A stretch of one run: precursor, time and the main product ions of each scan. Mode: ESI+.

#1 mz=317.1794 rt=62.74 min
1) 216.0827 [1.00]

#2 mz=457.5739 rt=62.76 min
1) 440.2108 [0.05]
2) 429.2111 [0.05]
3) 389.0921 [0.12]
4) 372.0232 [0.06]
5) 370.2267 [0.17]
6) 369.1737 [0.52]
7) 343.2178 [0.24]
8) 327.1979 [0.10]
9) 320.8939 [0.16]
10) 314.1294 [0.21]
11) 313.3801 [0.06]
12) 313.1368 [1.00]
13) 275.1171 [0.04]
14) 269.1483 [0.04]
15) 261.0937 [0.37]
16) 226.8671 [0.05]
17) 216.9608 [0.05]
18) 215.0231 [0.05]

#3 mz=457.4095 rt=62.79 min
1) 429.1510 [0.09]
2) 428.1796 [0.10]
3) 421.2109 [0.24]
4) 419.2415 [0.07]
5) 411.2977 [0.26]
6) 389.1411 [0.55]
7) 385.2991 [0.06]
8) 373.1712 [0.07]
9) 370.9924 [0.08]
10) 369.2104 [0.42]
11) 362.1480 [0.08]
12) 343.2091 [0.41]
13) 314.1758 [0.24]
14) 313.1267 [1.00]
15) 275.1171 [0.14]
16) 262.1790 [0.10]
17) 261.0943 [0.74]
18) 201.1168 [0.07]

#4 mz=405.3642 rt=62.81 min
1) 386.2982 [0.06]
2) 386.1397 [0.17]
3) 362.0486 [0.08]
4) 360.2712 [0.19]
5) 359.1172 [0.08]
6) 337.2263 [0.10]
7) 336.1470 [0.04]
8) 335.2254 [0.51]
9) 321.0648 [0.07]
10) 317.2121 [0.05]
11) 313.2736 [0.06]
12) 295.1483 [0.40]
13) 293.0935 [1.00]
14) 277.0860 [0.18]
15) 268.8703 [0.07]
16) 263.0858 [0.11]
17) 243.1169 [0.08]
18) 222.9599 [0.05]

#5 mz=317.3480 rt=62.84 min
1) 260.1478 [1.00]
2) 249.0204 [0.73]

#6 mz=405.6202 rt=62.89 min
1) 398.2733 [0.14]
2) 388.2730 [0.12]
3) 387.3603 [0.26]
4) 383.7735 [0.14]
5) 377.1791 [0.08]
6) 369.1796 [0.10]
7) 360.1593 [0.17]
8) 359.0872 [0.15]
9) 336.1935 [0.19]
10) 335.1657 [0.64]
11) 328.2112 [0.11]
12) 323.2419 [0.23]
13) 321.2342 [0.43]
14) 320.2017 [0.21]
15) 310.3361 [0.09]
16) 293.1341 [1.00]
17) 268.9408 [0.08]
18) 236.0854 [0.10]

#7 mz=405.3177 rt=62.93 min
1) 386.3366 [0.25]
2) 373.0849 [0.10]
3) 362.3362 [0.10]
4) 359.1092 [0.18]
5) 350.1480 [0.23]
6) 346.0861 [0.13]
7) 338.1169 [0.18]
8) 337.2106 [0.21]
9) 335.1860 [1.00]
10) 331.1484 [0.51]
11) 321.1793 [0.33]
12) 308.0236 [0.15]
13) 293.1738 [0.85]
14) 289.3354 [0.11]
15) 266.9922 [0.24]
16) 263.2106 [0.21]
17) 261.0547 [0.28]
18) 208.0549 [0.41]

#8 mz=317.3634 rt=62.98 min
1) 301.1116 [0.22]
2) 287.1167 [1.00]

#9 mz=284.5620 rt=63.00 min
1) 267.0544 [1.00]
2) 240.1483 [0.23]

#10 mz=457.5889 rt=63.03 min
1) 439.3671 [0.09]
2) 411.3899 [0.16]
3) 399.2212 [0.08]
4) 398.2105 [0.09]
5) 389.9294 [0.12]
6) 389.1319 [0.25]
7) 383.2421 [0.09]
8) 369.2100 [0.61]
9) 367.1799 [0.09]
10) 343.2079 [0.14]
11) 327.3046 [0.10]
12) 314.0834 [0.11]
13) 313.3694 [0.08]
14) 313.1276 [1.00]
15) 312.3670 [0.11]
16) 285.1483 [0.10]
17) 262.0952 [0.10]
18) 261.0747 [0.49]

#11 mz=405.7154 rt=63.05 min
1) 402.2736 [0.08]
2) 391.2733 [0.05]
3) 387.1635 [0.17]
4) 359.1069 [0.23]
5) 343.1797 [0.05]
6) 336.9182 [0.04]
7) 336.2758 [0.20]
8) 336.0009 [0.06]
9) 335.1979 [1.00]
10) 321.2203 [0.31]
11) 315.8047 [0.08]
12) 293.0896 [0.90]
13) 277.1485 [0.16]
14) 268.8669 [0.28]
15) 250.9298 [0.06]
16) 243.1166 [0.07]
17) 237.8977 [0.09]
18) 223.0230 [0.08]

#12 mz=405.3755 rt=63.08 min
1) 390.2422 [0.08]
2) 387.3015 [0.11]
3) 381.7422 [0.13]
4) 377.3328 [0.13]
5) 369.2117 [0.10]
6) 359.1221 [0.22]
7) 343.2733 [0.13]
8) 335.3569 [0.13]
9) 335.1746 [0.52]
10) 331.1883 [0.13]
11) 321.2093 [0.35]
12) 320.1169 [0.12]
13) 295.1596 [0.09]
14) 293.1481 [1.00]
15) 291.1171 [0.17]
16) 289.1806 [0.05]
17) 278.0543 [0.08]
18) 263.9297 [0.10]

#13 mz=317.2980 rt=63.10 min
1) 272.1781 [0.81]
2) 271.2408 [0.88]
3) 261.1790 [1.00]

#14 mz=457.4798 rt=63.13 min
1) 441.2733 [0.05]
2) 429.3044 [0.04]
3) 425.3333 [0.07]
4) 389.2122 [0.10]
5) 370.9918 [0.06]
6) 369.2375 [0.48]
7) 351.0858 [0.05]
8) 345.0856 [0.05]
9) 343.1964 [0.09]
10) 327.3056 [0.06]
11) 320.8994 [0.07]
12) 315.0857 [0.05]
13) 313.1549 [1.00]
14) 304.9139 [0.06]
15) 286.0859 [0.09]
16) 261.0851 [0.42]
17) 251.1168 [0.04]
18) 235.1483 [0.04]

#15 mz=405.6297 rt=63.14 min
1) 388.3047 [0.23]
2) 387.3047 [0.20]
3) 385.1797 [0.10]
4) 361.2434 [0.27]
5) 360.2188 [0.27]
6) 345.0546 [0.21]
7) 335.2166 [1.00]
8) 321.1213 [0.12]
9) 320.9037 [0.11]
10) 320.2097 [0.07]
11) 295.1156 [0.06]
12) 293.1921 [0.78]
13) 289.1794 [0.09]
14) 282.2421 [0.10]
15) 277.2734 [0.22]
16) 249.8047 [0.16]
17) 229.0233 [0.14]
18) 222.9921 [0.07]

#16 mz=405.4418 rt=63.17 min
1) 390.0858 [0.10]
2) 387.2755 [0.12]
3) 364.1796 [0.14]
4) 361.1795 [0.07]
5) 359.1155 [0.21]
6) 347.1172 [0.08]
7) 337.9290 [0.06]
8) 335.2039 [0.27]
9) 327.2424 [0.21]
10) 321.2251 [0.15]
11) 307.3046 [0.20]
12) 299.3350 [0.07]
13) 293.1238 [1.00]
14) 291.2101 [0.06]
15) 285.2417 [0.18]
16) 277.1005 [0.08]
17) 262.0859 [0.09]
18) 235.1163 [0.06]

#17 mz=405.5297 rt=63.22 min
1) 387.2234 [0.73]
2) 360.3690 [0.21]
3) 359.1165 [0.14]
4) 346.2735 [0.27]
5) 337.1479 [0.43]
6) 336.1895 [0.36]
7) 335.3821 [0.10]
8) 335.1878 [0.41]
9) 321.1929 [0.28]
10) 306.2732 [0.56]
11) 294.1980 [0.49]
12) 293.1567 [1.00]
13) 278.1161 [0.11]
14) 277.1912 [0.35]
15) 275.2109 [0.33]
16) 268.8067 [0.25]
17) 254.9619 [0.19]

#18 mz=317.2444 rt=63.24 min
1) 274.0546 [0.65]
2) 273.0546 [0.60]
3) 272.2732 [0.17]
4) 271.1172 [0.96]
5) 259.1478 [0.19]
6) 227.0864 [1.00]

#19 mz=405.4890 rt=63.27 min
1) 387.2418 [0.15]
2) 369.2458 [0.15]
3) 360.3649 [0.12]
4) 360.1528 [0.16]
5) 359.1266 [0.44]
6) 337.8670 [0.12]
7) 335.3220 [0.12]
8) 335.1584 [1.00]
9) 332.2102 [0.08]
10) 328.2105 [0.07]
11) 322.1483 [0.26]
12) 321.1468 [0.39]
13) 320.1793 [0.07]
14) 293.3185 [0.07]
15) 293.1169 [0.85]
16) 291.1786 [0.08]
17) 269.3033 [0.08]
18) 268.8241 [0.10]

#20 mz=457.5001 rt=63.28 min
1) 441.2622 [0.08]
2) 411.2260 [0.06]
3) 398.3047 [0.05]
4) 389.1581 [0.16]
5) 387.0859 [0.05]
6) 372.1980 [0.06]
7) 371.0858 [0.05]
8) 370.2662 [0.07]
9) 369.2596 [0.26]
10) 343.1715 [0.13]
11) 331.1302 [0.07]
12) 327.2421 [0.08]
13) 320.9230 [0.05]
14) 314.1765 [0.11]
15) 313.1231 [1.00]
16) 275.0901 [0.07]
17) 261.1040 [0.39]
18) 247.1172 [0.10]

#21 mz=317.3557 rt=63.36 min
1) 300.2408 [1.00]
2) 261.1176 [0.92]
3) 201.1161 [0.88]

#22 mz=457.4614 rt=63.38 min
1) 438.2733 [0.03]
2) 420.2374 [0.04]
3) 413.2109 [0.06]
4) 411.2840 [0.05]
5) 390.0419 [0.04]
6) 389.1969 [0.10]
7) 388.8419 [0.04]
8) 383.2642 [0.06]
9) 377.2423 [0.04]
10) 370.1580 [0.05]
11) 369.3215 [0.04]
12) 369.1808 [0.43]
13) 343.2109 [0.10]
14) 314.0562 [0.05]
15) 313.1479 [1.00]
16) 275.9609 [0.04]
17) 263.1482 [0.05]
18) 261.0549 [0.35]

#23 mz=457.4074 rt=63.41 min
1) 422.2738 [0.28]
2) 401.1795 [0.11]
3) 400.2732 [0.09]
4) 390.0546 [0.15]
5) 389.1575 [0.26]
6) 387.7740 [0.09]
7) 385.2061 [0.10]
8) 373.0511 [0.09]
9) 369.2213 [0.85]
10) 343.1485 [0.12]
11) 314.1430 [0.33]
12) 313.1294 [1.00]
13) 292.9923 [0.09]
14) 288.1793 [0.12]
15) 286.0546 [0.09]
16) 283.1171 [0.20]
17) 275.0629 [0.14]
18) 261.0866 [0.68]

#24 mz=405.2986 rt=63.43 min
1) 389.2316 [0.10]
2) 388.9010 [0.13]
3) 363.2734 [0.23]
4) 360.3834 [0.09]
5) 360.1773 [0.17]
6) 359.1083 [0.17]
7) 358.2909 [0.03]
8) 357.9296 [0.04]
9) 346.0225 [0.05]
10) 344.3368 [0.08]
11) 336.3676 [0.27]
12) 335.2494 [1.00]
13) 329.3050 [0.10]
14) 321.1394 [0.15]
15) 293.1513 [0.89]
16) 275.0231 [0.14]
17) 255.1476 [0.03]
18) 239.0952 [0.27]

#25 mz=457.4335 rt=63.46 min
1) 440.3367 [0.06]
2) 439.3549 [0.05]
3) 414.3985 [0.03]
4) 389.9939 [0.06]
5) 377.2426 [0.06]
6) 373.1672 [0.03]
7) 369.2041 [0.36]
8) 354.2421 [0.03]
9) 343.1998 [0.09]
10) 327.0858 [0.04]
11) 320.9899 [0.12]
12) 314.1882 [0.15]
13) 313.1336 [1.00]
14) 275.0864 [0.04]
15) 274.2733 [0.04]
16) 269.1167 [0.03]
17) 261.0520 [0.19]
18) 251.0853 [0.04]

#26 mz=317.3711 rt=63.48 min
1) 248.8670 [1.00]

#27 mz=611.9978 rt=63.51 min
1) 610.4142 [0.32]
2) 609.4269 [0.19]
3) 608.8091 [0.51]
4) 607.4354 [0.26]
5) 580.4303 [0.28]
6) 574.4298 [0.22]
7) 565.4957 [1.00]
8) 554.9298 [0.21]
9) 554.3911 [0.27]
10) 545.3425 [0.17]
11) 525.3911 [0.20]
12) 473.4922 [0.17]
13) 445.7736 [0.20]
14) 404.2430 [0.20]
15) 356.0677 [0.32]
16) 355.0862 [0.31]
17) 331.2513 [0.18]
18) 270.9804 [0.20]

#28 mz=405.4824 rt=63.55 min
1) 387.2728 [0.07]
2) 361.1171 [0.04]
3) 359.2663 [0.06]
4) 359.0834 [0.16]
5) 336.1636 [0.22]
6) 335.1904 [1.00]
7) 334.3397 [0.13]
8) 334.1161 [0.05]
9) 331.2416 [0.03]
10) 321.0814 [0.28]
11) 320.8040 [0.06]
12) 320.1166 [0.06]
13) 309.2734 [0.08]
14) 293.1685 [0.35]
15) 277.1168 [0.02]
16) 274.9923 [0.09]
17) 269.0075 [0.09]
18) 235.0842 [0.03]

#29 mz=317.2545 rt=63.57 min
1) 302.0859 [0.52]
2) 271.1299 [1.00]
3) 248.1165 [0.19]
4) 221.1116 [0.04]

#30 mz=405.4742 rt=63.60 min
1) 388.2420 [0.26]
2) 387.3084 [0.10]
3) 369.2417 [0.11]
4) 360.3900 [0.27]
5) 359.0975 [0.37]
6) 347.9920 [0.09]
7) 346.1173 [0.09]
8) 337.8983 [0.17]
9) 336.8672 [0.23]
10) 335.2372 [1.00]
11) 321.1681 [0.13]
12) 293.1731 [0.89]
13) 291.9608 [0.18]
14) 273.3045 [0.21]
15) 268.9000 [0.18]
16) 250.8983 [0.11]
17) 229.0548 [0.10]
18) 223.0545 [0.10]

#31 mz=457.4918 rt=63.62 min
1) 429.1003 [0.03]
2) 411.2616 [0.04]
3) 389.9610 [0.04]
4) 389.2518 [0.04]
5) 389.0618 [0.05]
6) 373.0974 [0.05]
7) 371.2112 [0.04]
8) 370.2799 [0.08]
9) 369.3485 [0.06]
10) 369.1789 [0.33]
11) 361.6859 [0.04]
12) 343.2318 [0.06]
13) 331.1172 [0.06]
14) 314.0328 [0.05]
15) 313.1339 [1.00]
16) 275.0629 [0.04]
17) 261.1004 [0.41]
18) 217.0354 [0.04]

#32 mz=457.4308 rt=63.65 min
1) 442.2108 [0.06]
2) 419.2580 [0.07]
3) 413.3693 [0.06]
4) 412.3368 [0.04]
5) 399.1936 [0.05]
6) 389.2356 [0.13]
7) 388.1171 [0.05]
8) 372.9539 [0.14]
9) 369.2030 [0.49]
10) 368.3990 [0.04]
11) 344.1479 [0.06]
12) 343.2938 [0.11]
13) 313.1064 [1.00]
14) 265.9304 [0.04]
15) 261.1280 [0.44]
16) 247.0921 [0.05]
17) 230.8980 [0.04]
18) 217.2426 [0.04]

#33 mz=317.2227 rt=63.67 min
1) 261.0544 [0.70]
2) 256.4276 [0.25]
3) 225.1786 [0.43]
4) 204.9291 [1.00]

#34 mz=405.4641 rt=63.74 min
1) 369.2747 [0.09]
2) 344.2108 [0.16]
3) 336.1167 [0.07]
4) 335.3552 [0.17]
5) 335.1782 [1.00]
6) 334.2793 [0.42]
7) 321.2419 [0.10]
8) 320.6797 [0.06]
9) 314.1794 [0.15]
10) 293.1015 [0.61]
11) 291.1412 [0.05]
12) 282.9599 [0.07]
13) 277.2401 [0.08]
14) 263.1577 [0.10]
15) 250.2949 [0.08]
16) 238.1209 [0.07]
17) 235.1494 [0.10]
18) 227.9610 [0.09]

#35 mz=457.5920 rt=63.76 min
1) 453.7738 [0.04]
2) 441.2984 [0.04]
3) 439.2802 [0.07]
4) 429.4647 [0.04]
5) 412.4019 [0.04]
6) 411.2803 [0.14]
7) 410.8071 [0.04]
8) 389.1326 [0.18]
9) 373.1012 [0.04]
10) 370.2204 [0.06]
11) 369.3192 [0.04]
12) 369.2142 [0.47]
13) 343.2165 [0.17]
14) 321.0153 [0.07]
15) 314.0979 [0.07]
16) 313.1472 [1.00]
17) 275.0415 [0.06]
18) 261.0711 [0.28]

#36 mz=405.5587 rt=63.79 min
1) 387.2929 [0.17]
2) 360.3619 [0.15]
3) 359.0858 [0.06]
4) 349.1168 [0.07]
5) 335.1475 [1.00]
6) 334.1604 [0.14]
7) 322.1138 [0.04]
8) 321.2105 [0.53]
9) 320.7421 [0.11]
10) 315.2859 [0.29]
11) 295.2666 [0.04]
12) 295.1750 [0.26]
13) 294.2103 [0.10]
14) 293.1848 [0.86]
15) 291.2315 [0.09]
16) 290.0208 [0.04]
17) 277.1418 [0.14]
18) 263.1792 [0.17]

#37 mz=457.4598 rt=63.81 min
1) 440.3054 [0.05]
2) 412.2589 [0.08]
3) 411.1800 [0.10]
4) 389.1470 [0.15]
5) 386.4299 [0.05]
6) 377.1169 [0.04]
7) 370.2052 [0.08]
8) 369.2177 [0.51]
9) 354.3669 [0.04]
10) 343.1844 [0.05]
11) 323.0878 [0.07]
12) 320.9350 [0.10]
13) 314.3040 [0.04]
14) 314.0791 [0.05]
15) 313.1253 [1.00]
16) 273.1732 [0.04]
17) 261.1081 [0.24]
18) 245.1797 [0.04]

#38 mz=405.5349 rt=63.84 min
1) 371.2109 [0.08]
2) 360.1174 [0.21]
3) 347.0235 [0.15]
4) 337.1808 [0.07]
5) 336.8129 [0.16]
6) 335.2527 [1.00]
7) 334.1204 [0.26]
8) 322.2106 [0.15]
9) 321.2045 [0.40]
10) 319.8044 [0.09]
11) 313.1801 [0.14]
12) 294.1686 [0.11]
13) 293.1641 [0.45]
14) 289.1174 [0.08]
15) 279.1484 [0.16]
16) 277.1482 [0.24]
17) 268.8398 [0.06]
18) 223.0541 [0.10]

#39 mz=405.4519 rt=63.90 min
1) 389.2882 [0.08]
2) 388.2540 [0.07]
3) 387.1540 [0.09]
4) 386.1793 [0.05]
5) 378.1022 [0.10]
6) 360.2421 [0.06]
7) 359.0551 [0.06]
8) 336.2247 [0.16]
9) 335.3003 [0.05]
10) 335.1618 [0.61]
11) 334.3386 [0.14]
12) 321.3427 [0.04]
13) 321.0815 [0.16]
14) 299.0859 [0.04]
15) 293.9915 [0.03]
16) 293.1051 [1.00]
17) 277.0532 [0.04]
18) 269.1472 [0.05]

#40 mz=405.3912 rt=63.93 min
1) 387.1778 [0.03]
2) 337.2733 [0.10]
3) 336.3041 [0.08]
4) 335.2525 [0.70]
5) 334.2213 [0.37]
6) 322.1798 [0.13]
7) 320.9610 [0.18]
8) 300.0851 [0.06]
9) 295.0849 [0.10]
10) 294.1174 [0.14]
11) 293.1276 [1.00]
12) 276.9919 [0.17]
13) 274.1479 [0.16]
14) 268.9609 [0.22]
15) 237.1479 [0.13]
16) 213.1482 [0.24]

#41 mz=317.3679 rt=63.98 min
1) 271.0170 [0.40]
2) 233.0231 [1.00]

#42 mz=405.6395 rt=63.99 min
1) 382.1805 [0.06]
2) 373.0865 [0.07]
3) 371.2735 [0.10]
4) 366.0546 [0.07]
5) 361.1481 [0.08]
6) 360.1809 [0.08]
7) 346.4298 [0.06]
8) 338.0233 [0.07]
9) 336.8983 [0.07]
10) 335.2468 [0.89]
11) 322.1265 [0.11]
12) 321.1710 [0.13]
13) 317.2045 [0.07]
14) 316.0855 [0.10]
15) 295.1498 [0.06]
16) 293.1093 [1.00]
17) 277.9608 [0.13]
18) 277.1131 [0.06]

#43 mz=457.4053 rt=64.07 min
1) 439.3718 [0.13]
2) 439.1314 [0.07]
3) 429.3985 [0.12]
4) 419.2559 [0.07]
5) 411.4312 [0.07]
6) 397.3044 [0.04]
7) 389.0803 [0.05]
8) 370.2238 [0.08]
9) 369.2263 [0.71]
10) 343.1909 [0.16]
11) 340.1831 [0.06]
12) 314.1479 [0.05]
13) 313.1435 [1.00]
14) 304.8664 [0.03]
15) 303.1181 [0.10]
16) 276.1171 [0.04]
17) 261.0838 [0.49]
18) 253.0828 [0.03]

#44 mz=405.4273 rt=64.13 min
1) 375.1793 [0.20]
2) 359.1147 [0.06]
3) 348.3984 [0.17]
4) 337.0751 [0.31]
5) 336.2411 [0.08]
6) 335.2747 [0.70]
7) 334.1481 [0.34]
8) 333.1487 [0.10]
9) 321.2504 [0.34]
10) 295.2736 [0.11]
11) 293.0934 [1.00]
12) 291.0860 [0.05]
13) 277.1487 [0.20]
14) 268.8466 [0.45]

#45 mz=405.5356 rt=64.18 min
1) 387.1791 [0.14]
2) 373.0862 [0.04]
3) 359.0818 [0.29]
4) 358.1765 [0.04]
5) 337.8589 [0.34]
6) 336.2420 [0.06]
7) 335.8036 [0.10]
8) 335.1630 [0.51]
9) 333.2104 [0.09]
10) 331.1170 [0.11]
11) 330.2431 [0.22]
12) 322.1158 [0.04]
13) 321.1965 [0.46]
14) 293.1556 [1.00]
15) 268.8334 [0.03]
16) 235.1157 [0.06]
17) 226.9538 [0.28]
18) 204.8351 [0.08]

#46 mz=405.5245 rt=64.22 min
1) 388.2111 [0.23]
2) 387.3048 [0.16]
3) 362.2780 [0.06]
4) 360.1266 [0.09]
5) 359.0688 [0.57]
6) 345.1798 [0.12]
7) 337.8044 [0.22]
8) 337.1797 [0.30]
9) 336.3383 [0.16]
10) 336.0822 [0.06]
11) 335.1840 [1.00]
12) 322.1798 [0.34]
13) 321.2199 [0.15]
14) 321.0763 [0.82]
15) 295.2051 [0.46]
16) 293.1348 [0.95]
17) 277.2419 [0.06]
18) 268.8984 [0.10]

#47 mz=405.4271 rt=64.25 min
1) 387.2109 [0.03]
2) 362.3047 [0.05]
3) 359.0610 [0.28]
4) 336.1484 [0.09]
5) 335.1729 [0.29]
6) 322.1827 [0.03]
7) 321.2170 [0.12]
8) 320.9588 [0.02]
9) 320.3989 [0.35]
10) 305.1793 [0.14]
11) 295.3354 [0.08]
12) 293.1360 [1.00]
13) 291.1167 [0.06]
14) 287.1454 [0.02]
15) 279.1171 [0.07]
16) 265.0538 [0.05]
17) 254.0534 [0.05]

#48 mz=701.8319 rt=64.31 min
1) 699.4229 [0.08]
2) 684.5396 [0.33]
3) 683.5423 [1.00]
4) 658.5636 [0.07]
5) 657.5227 [0.12]
6) 640.5552 [0.03]
7) 639.4731 [0.03]
8) 617.3676 [0.03]
9) 600.3989 [0.02]
10) 592.6522 [0.04]
11) 591.5330 [0.09]
12) 574.5551 [0.04]
13) 529.4608 [0.03]
14) 493.3334 [0.02]
15) 474.2420 [0.03]
16) 458.3337 [0.11]
17) 457.3457 [0.26]
18) 391.1165 [0.03]

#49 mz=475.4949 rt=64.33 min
1) 459.5011 [0.02]
2) 459.2604 [0.23]
3) 458.3806 [0.02]
4) 458.2859 [0.17]
5) 457.3127 [1.00]
6) 452.2732 [0.03]
7) 439.2813 [0.10]
8) 431.2683 [0.09]
9) 384.2100 [0.03]
10) 374.1171 [0.03]
11) 365.2398 [0.08]
12) 362.0867 [0.04]
13) 348.1166 [0.02]
14) 222.0547 [0.03]

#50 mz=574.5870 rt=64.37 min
1) 565.7423 [0.16]
2) 558.5548 [1.00]
3) 556.3044 [0.19]
4) 551.9303 [0.17]
5) 541.6173 [0.41]
6) 529.0580 [0.27]
7) 527.7423 [0.23]
8) 527.2427 [0.29]
9) 514.3025 [0.18]
10) 513.2897 [0.40]
11) 504.3669 [0.47]
12) 496.2108 [0.70]
13) 455.3049 [0.22]
14) 394.8047 [0.18]
15) 365.1473 [0.21]
16) 360.1195 [0.22]
17) 337.0231 [0.20]
18) 214.9299 [0.16]

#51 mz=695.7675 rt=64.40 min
1) 693.9295 [0.51]
2) 688.4641 [1.00]
3) 680.2747 [0.49]
4) 677.1485 [0.33]
5) 669.4298 [0.46]
6) 664.2361 [0.45]
7) 659.6179 [0.42]
8) 606.0546 [0.37]
9) 597.3811 [0.53]
10) 569.3363 [0.37]
11) 510.3360 [0.41]
12) 482.2422 [0.28]
13) 481.1798 [0.36]
14) 447.3673 [0.64]
15) 412.7422 [0.29]
16) 381.1793 [0.29]
17) 309.2107 [0.50]
18) 285.1480 [0.32]

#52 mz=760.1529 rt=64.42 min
1) 749.0579 [1.00]
2) 744.5856 [0.37]
3) 737.8674 [0.39]
4) 732.5370 [0.34]
5) 715.5549 [0.36]
6) 701.5353 [0.42]
7) 686.0553 [0.52]
8) 673.3678 [0.32]
9) 660.1946 [0.44]
10) 597.2843 [0.54]
11) 592.9857 [0.31]
12) 563.4003 [0.31]
13) 480.9612 [0.58]
14) 407.1173 [0.33]
15) 386.3215 [0.31]
16) 329.3699 [0.34]
17) 308.2424 [0.31]
18) 221.1170 [0.34]

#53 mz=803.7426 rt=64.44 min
1) 788.4929 [1.00]
2) 786.8082 [0.62]
3) 785.5013 [0.34]
4) 767.4822 [0.38]
5) 760.4615 [0.38]
6) 749.1015 [0.35]
7) 747.8712 [0.36]
8) 733.5252 [0.40]
9) 714.3682 [0.27]
10) 710.5342 [0.55]
11) 704.6505 [0.35]
12) 663.9420 [0.30]
13) 655.6472 [0.31]
14) 647.7157 [0.78]
15) 626.5868 [0.79]
16) 623.5547 [0.39]
17) 600.5349 [0.63]
18) 261.0231 [0.31]

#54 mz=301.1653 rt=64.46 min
1) 290.9293 [0.27]
2) 286.7107 [0.21]
3) 283.1443 [1.00]
4) 245.0526 [0.07]
5) 241.0539 [0.19]
6) 240.1481 [0.10]
7) 200.0853 [0.32]

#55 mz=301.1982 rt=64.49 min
1) 295.3284 [0.76]
2) 286.1163 [0.36]
3) 284.0831 [0.11]
4) 283.1780 [1.00]
5) 282.3097 [0.21]
6) 282.0537 [0.18]
7) 245.0667 [0.41]
8) 240.2621 [0.27]
9) 202.1169 [0.25]

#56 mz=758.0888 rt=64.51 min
1) 742.9926 [0.50]
2) 725.3715 [0.47]
3) 722.6671 [0.51]
4) 721.7593 [0.56]
5) 711.4687 [0.53]
6) 694.5954 [0.77]
7) 682.1184 [1.00]
8) 665.4000 [0.50]
9) 663.7745 [0.62]
10) 638.1270 [0.83]
11) 629.0588 [0.48]
12) 580.0549 [0.69]
13) 533.4306 [0.65]
14) 529.0261 [0.73]
15) 497.5443 [0.46]
16) 317.7421 [0.74]
17) 298.9958 [0.72]
18) 215.1492 [0.47]

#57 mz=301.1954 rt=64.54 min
1) 285.9609 [0.49]
2) 283.1081 [0.95]
3) 282.2414 [0.88]
4) 246.0858 [1.00]
5) 242.0181 [0.11]
6) 240.2318 [0.04]
7) 209.0850 [0.47]

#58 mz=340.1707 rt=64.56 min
1) 337.8669 [0.09]
2) 331.7308 [0.28]
3) 331.2588 [1.00]
4) 327.0841 [0.09]
5) 326.2986 [0.43]
6) 325.8980 [0.09]
7) 322.7421 [0.05]
8) 322.3336 [0.39]
9) 320.9922 [0.14]
10) 304.3056 [0.34]
11) 277.1659 [0.48]
12) 276.7263 [0.78]
13) 268.2019 [0.17]
14) 227.1412 [0.57]
15) 218.1482 [0.11]
16) 211.0991 [0.23]
17) 210.1029 [0.95]
18) 209.1432 [0.21]

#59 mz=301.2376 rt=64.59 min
1) 298.8666 [1.00]
2) 283.2020 [0.91]
3) 279.8295 [0.07]
4) 260.7736 [0.47]
5) 257.0530 [0.28]
6) 246.3035 [0.26]
7) 244.8988 [0.73]

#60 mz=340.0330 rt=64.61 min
1) 331.7074 [0.13]
2) 331.2288 [1.00]
3) 326.2440 [0.08]
4) 325.9803 [0.08]
5) 322.3487 [0.06]
6) 322.1663 [0.17]
7) 305.2555 [0.10]
8) 304.2810 [0.15]
9) 295.2535 [0.08]
10) 277.2297 [0.25]
11) 253.1795 [0.07]
12) 228.1250 [0.06]
13) 227.1507 [0.22]
14) 224.0907 [0.06]
15) 223.1676 [0.09]
16) 222.1646 [0.09]
17) 210.0757 [0.83]
18) 209.0881 [0.09]

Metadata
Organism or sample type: Salinispora
MS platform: amaZon X
Preparation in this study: Crude extracts of Salinispora cultures analysed by LC-MS/MS in positive mode on an amaZon X ion-trap instrument.
Run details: method: positive mode, amaZon X ion trap; material: crude extract of culture
Title: Salinispora species from Brazil
